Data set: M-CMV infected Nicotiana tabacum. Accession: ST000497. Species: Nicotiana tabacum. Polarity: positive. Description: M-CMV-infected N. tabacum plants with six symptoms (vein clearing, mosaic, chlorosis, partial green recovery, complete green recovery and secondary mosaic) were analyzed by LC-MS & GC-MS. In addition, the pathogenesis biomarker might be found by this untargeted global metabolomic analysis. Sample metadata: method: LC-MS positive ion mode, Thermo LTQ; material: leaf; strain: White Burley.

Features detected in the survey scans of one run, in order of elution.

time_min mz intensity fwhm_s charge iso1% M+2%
4.80 288.4 5.4e5 4 1 17 -
4.80 214.3 6.1e4 2 - - -
4.82 346.2 2.0e6 2 1 18 3
4.82 351.3 6.6e5 2 1 22 4
4.82 230.3 2.4e5 2 1 16 -
4.82 213.1 8.8e4 2 - - -
4.82 680.1 7.7e4 2 - - -
4.82 293.2 7.2e4 2 - - -
4.82 311.3 6.6e4 2 - - -
4.83 158.2 1.4e5 2 - - -
4.85 288.4 2.3e6 2 1 18 5
4.85 186.2 7.2e5 2 1 16 2
4.85 244.2 4.2e5 2 1 22 4
4.85 266.3 8.0e4 2 - - -
4.86 95.6 1.1e5 4 - - -
4.88 282.3 1.4e5 2 1 25 -
4.88 450.3 1.3e5 3 1 23 -
4.88 455.4 6.9e4 3 1 30 -
4.88 228.2 2.1e5 2 1 17 -
4.89 244.3 5.1e5 2 1 19 -
4.91 288.4 3.6e6 2 1 17 2
4.91 332.4 6.4e4 2 - - -
4.92 345.4 1.1e5 2 - - -
4.92 287.3 1.1e5 3 - - -
4.93 244.3 6.5e5 2 1 19 -
4.95 393.4 1.4e5 4 1 29 -
4.95 291.3 1.3e5 2 1 30 -
4.96 348.2 8.7e5 2 1 20 4
4.96 404.1 7.5e5 2 1 23 4
4.96 353.4 4.2e5 2 1 21 -
4.96 409.3 1.5e5 2 1 25 11
4.96 393.5 1.0e5 3 1 38 -
4.96 213.2 6.5e4 2 - - -
4.96 225.3 3.0e5 2 1 16 20
4.96 371.2 1.0e5 1 - - -
4.97 302.4 1.7e5 2 1 32 -
4.97 346.4 7.7e4 2 - - -
4.97 277.3 6.7e4 2 - - -
5.00 502.2 8.3e4 2 1 34 14
5.00 507.5 7.7e4 2 1 23 -
5.01 96.1 3.2e5 10 - - -
5.01 995.8 8.8e4 3 1 84 22
5.01 183.1 7.6e4 2 - - -
5.01 316.5 1.3e6 3 1 22 -
5.03 272.4 2.6e5 3 1 23 -
5.03 318.4 1.5e5 2 1 30 6
5.04 361.4 6.1e4 4 - - -
5.05 284.4 2.7e5 3 1 17 -
5.05 311.3 1.7e5 2 1 30 -
5.05 333.4 8.5e4 3 1 30 -
5.05 991.6 6.3e4 4 - - -
5.05 330.5 1.4e5 2 1 24 -
5.05 483.4 1.1e5 2 1 38 -
5.05 478.4 7.6e4 2 1 43 -
5.06 302.4 1.1e5 2 - - -
5.06 356.3 6.3e4 4 - - -
5.07 328.3 1.5e5 2 1 27 -
5.08 631.5 3.0e5 2 1 23 9
5.08 344.4 2.6e5 2 - - -
5.08 626.3 2.2e5 2 1 24 10
5.08 275.2 1.7e5 2 1 25 11
5.08 957.6 6.7e4 1 1 42 19
5.10 381.4 7.2e4 2 - - -
5.10 359.4 6.3e4 2 - - -
5.11 715.5 7.7e4 2 1 40 15
5.11 358.6 7.3e4 2 - - -
5.12 332.1 3.7e5 2 1 27 -
5.12 337.3 2.2e5 2 1 28 -
5.13 294.2 8.1e4 2 - - -
5.13 432.2 3.3e6 2 1 25 5
5.13 437.4 6.4e5 2 1 27 6
5.13 851.1 2.4e5 2 1 62 -
5.13 845.9 2.1e5 2 - - -
5.13 248.2 8.7e4 2 - - -
5.13 415.3 6.8e4 2 - - -
5.14 372.5 1.3e5 2 1 32 -
5.14 305.3 7.3e4 3 - - -
5.14 652.2 6.7e4 2 1 54 19
5.15 95.7 1.6e5 12 - - -
5.15 303.3 1.2e5 2 - - -
5.15 343.4 1.2e5 2 1 28 -
5.15 657.5 6.9e4 3 1 33 -
5.15 330.3 6.8e4 2 - - -
5.15 335.4 5.9e4 2 - - -
5.16 640.2 8.4e5 2 1 30 8
5.16 645.5 8.3e5 2 1 31 9
5.16 612.3 7.5e4 3 1 23 -
5.18 677.6 6.2e4 2 1 55 -
5.18 328.2 1.2e5 2 - - -
5.18 333.3 8.1e4 2 - - -
5.19 287.2 8.3e4 4 - - -
5.20 294.3 5.9e4 2 - - -
5.21 687.5 2.7e5 3 1 38 8
5.21 591.6 2.2e5 2 1 43 9
5.21 244.1 1.0e5 3 1 22 14
5.21 682.3 8.2e4 3 1 45 -
5.22 299.3 8.1e4 2 1 29 -
5.23 659.5 1.1e6 2 1 32 8
5.23 654.3 9.9e5 2 1 32 9
5.24 377.4 6.2e4 3 - - -
5.25 324.4 7.6e6 2 1 22 2
5.25 323.4 1.3e6 2 - - -
5.25 346.5 1.1e6 2 1 21 3
5.25 669.4 3.6e5 1 1 36 -
5.25 648.3 2.4e5 1 1 30 -
5.25 345.5 2.2e5 3 - - -
5.25 322.4 1.6e5 2 - - -
5.25 668.4 9.3e4 2 - - -
5.25 296.3 1.3e5 2 1 23 -
5.25 330.2 5.9e4 2 - - -
5.26 607.6 9.9e4 5 1 48 27
5.27 340.4 2.7e5 2 1 28 6
5.27 701.5 1.7e5 2 1 32 12
5.27 235.2 8.2e4 2 - - -
5.27 339.5 1.9e5 4 - - -
5.27 671.6 9.6e4 2 1 28 25
5.27 696.3 6.9e4 2 - - -
5.28 249.3 1.0e5 2 1 22 -
5.29 675.4 9.6e4 3 1 61 -
5.30 338.5 6.3e5 4 - - -
5.30 360.3 4.9e5 2 1 19 5
5.30 365.3 2.2e5 1 1 22 10
5.30 526.7 1.8e5 1 1 40 -
5.30 697.2 1.1e5 3 1 43 23
5.30 359.4 7.1e4 4 - - -
5.32 255.4 1.0e6 2 1 19 3
5.32 220.2 1.3e5 2 - - -
5.32 277.4 1.3e5 2 - - -
5.32 279.2 3.3e6 3 1 17 3
5.32 301.3 7.0e5 3 1 20 -
5.32 509.4 2.8e5 2 - - -
5.32 580.1 2.2e5 2 1 30 -
5.32 573.4 1.8e5 2 - - -
5.32 296.2 7.9e4 4 - - -
5.32 149.1 6.1e4 2 - - -
5.33 504.2 1.9e5 2 1 31 -
5.33 293.2 8.4e4 2 - - -
5.34 579.1 3.7e5 2 - - -
5.34 554.8 2.1e5 1 1 41 10
5.34 289.3 1.1e5 2 - - -
5.34 578.3 9.5e4 2 - - -
5.36 399.4 8.9e4 1 1 26 -
5.36 96.1 1.9e5 4 - - -
5.36 550.9 6.0e4 3 - - -
5.38 86.8 2.2e5 36 - - -
5.38 404.2 1.2e5 2 1 32 9
5.38 409.6 9.4e4 3 1 27 -
5.39 699.6 8.9e5 2 1 45 -
5.39 694.3 4.2e5 2 1 33 -
5.39 965.9 1.6e5 6 - - -
5.39 767.1 7.9e4 3 1 42 17
5.39 310.2 7.1e4 2 - - -
5.40 295.3 1.5e5 2 - - -
5.40 693.7 7.9e4 3 - - -
5.41 634.6 1.1e5 3 - - -
5.41 717.7 6.8e4 1 1 36 -
5.41 289.3 2.4e6 2 1 30 4
5.41 329.4 1.6e6 2 1 21 3
5.41 636.2 4.1e5 2 - - -
5.41 559.5 2.5e5 3 1 33 8
5.41 303.4 1.9e5 3 - - -
5.41 632.4 1.2e5 5 - - -
5.41 966.9 9.1e4 6 - - -
5.41 960.4 9.1e4 3 1 57 26
5.41 577.5 8.1e4 2 1 36 14
5.41 403.3 7.5e4 2 - - -
5.41 397.2 6.9e4 2 1 29 -
5.42 324.1 8.1e5 2 1 26 3
5.42 271.3 7.4e5 2 1 21 11
5.42 306.2 2.6e5 2 1 22 -
5.42 633.5 8.3e4 3 - - -
5.43 518.5 6.2e4 1 - - -
5.43 304.1 7.4e5 2 - - -
5.43 309.4 1.3e5 2 - - -
5.43 287.2 6.3e4 2 - - -
5.45 537.5 4.5e5 2 1 29 6
5.45 532.2 2.5e5 2 1 29 6
5.46 860.7 5.9e4 4 1 64 -
5.46 297.3 1.9e5 3 1 32 -
5.46 314.1 7.4e4 2 - - -
5.46 319.3 7.2e4 4 1 31 -
5.47 701.6 1.9e5 2 1 37 -
5.47 696.3 7.3e4 2 1 30 -
5.47 268.2 6.2e4 1 - - -
5.48 316.2 1.3e5 3 - - -
5.48 717.7 6.8e4 2 - - -
5.48 299.3 6.5e4 2 - - -
5.48 321.4 6.5e4 6 - - -
5.49 289.3 2.2e6 2 1 22 2
5.49 329.4 1.2e6 2 1 24 3
5.49 635.3 1.1e6 2 1 36 11
5.49 271.3 7.6e5 2 1 21 -
5.49 306.1 6.6e5 2 1 22 4
5.49 634.7 1.9e5 2 - - -
5.49 559.6 1.5e5 2 1 41 -
5.49 305.5 1.1e5 2 - - -
5.49 303.3 6.5e4 2 - - -
5.49 577.5 5.9e4 1 - - -
5.50 829.8 1.5e5 2 1 48 19
5.51 520.5 3.7e5 2 1 24 8
